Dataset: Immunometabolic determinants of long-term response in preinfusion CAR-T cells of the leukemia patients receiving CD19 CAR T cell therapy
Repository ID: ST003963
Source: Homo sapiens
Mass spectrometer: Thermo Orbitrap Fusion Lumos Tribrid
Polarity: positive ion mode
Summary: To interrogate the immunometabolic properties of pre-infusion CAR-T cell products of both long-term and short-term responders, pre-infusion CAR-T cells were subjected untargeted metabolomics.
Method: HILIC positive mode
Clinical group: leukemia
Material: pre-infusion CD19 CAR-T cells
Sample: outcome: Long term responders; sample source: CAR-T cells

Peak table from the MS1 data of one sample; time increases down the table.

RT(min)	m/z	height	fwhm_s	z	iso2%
9.23	102.0913	3.7e5	4	-	-
9.23	345.9884	1.9e5	13	-	-
9.23	326.0143	1.6e5	6	-	-
9.23	324.0066	1.3e5	12	-	-
9.23	325.0926	1.3e5	15	-	-
9.23	302.9463	1.1e5	23	-	-
9.23	564.1658	9.7e4	7	-	-
9.24	111.0552	3.8e5	84	-	-
9.24	280.9643	1.5e5	7	-	-
9.24	437.1337	1.3e5	3	-	-
9.24	303.0478	9.7e4	5	-	-
9.25	299.0851	1.4e5	3	-	-
9.26	178.2829	1.9e5	8	-	-
9.27	212.0430	2.0e5	6	-	-
9.27	263.0541	9.9e4	19	-	-
9.28	584.0887	1.0e6	4	1	5
9.28	589.0441	7.6e5	4	1	-
9.28	184.0655	4.1e5	5	-	-
9.28	611.0259	2.2e5	4	-	-
9.28	708.0810	1.5e5	4	-	-
9.28	567.0620	1.4e5	3	-	-
9.29	546.0284	1.7e5	5	-	-
9.30	426.9915	6.9e5	5	1	-
9.30	422.0362	5.2e5	7	1	-
9.30	304.0227	2.1e5	6	-	-
9.31	464.0813	6.5e5	5	1	-
9.31	142.9386	1.8e5	7	-	-
9.31	283.9578	1.7e5	6	-	-
9.31	263.0876	1.6e5	4	-	-
9.31	180.0881	1.4e5	3	-	-
9.31	501.0495	1.1e5	3	-	-
9.31	342.0170	1.1e5	19	-	-
9.31	263.0502	1.0e5	12	-	-
9.31	587.2204	1.0e5	3	-	-
9.32	286.0871	2.5e5	14	-	-
9.32	326.0045	2.0e5	8	-	-
9.32	137.0709	1.1e5	38	-	-
9.32	486.0630	1.0e5	6	-	-
9.33	356.0759	4.8e5	3	-	-
9.33	590.0897	1.3e5	3	-	-
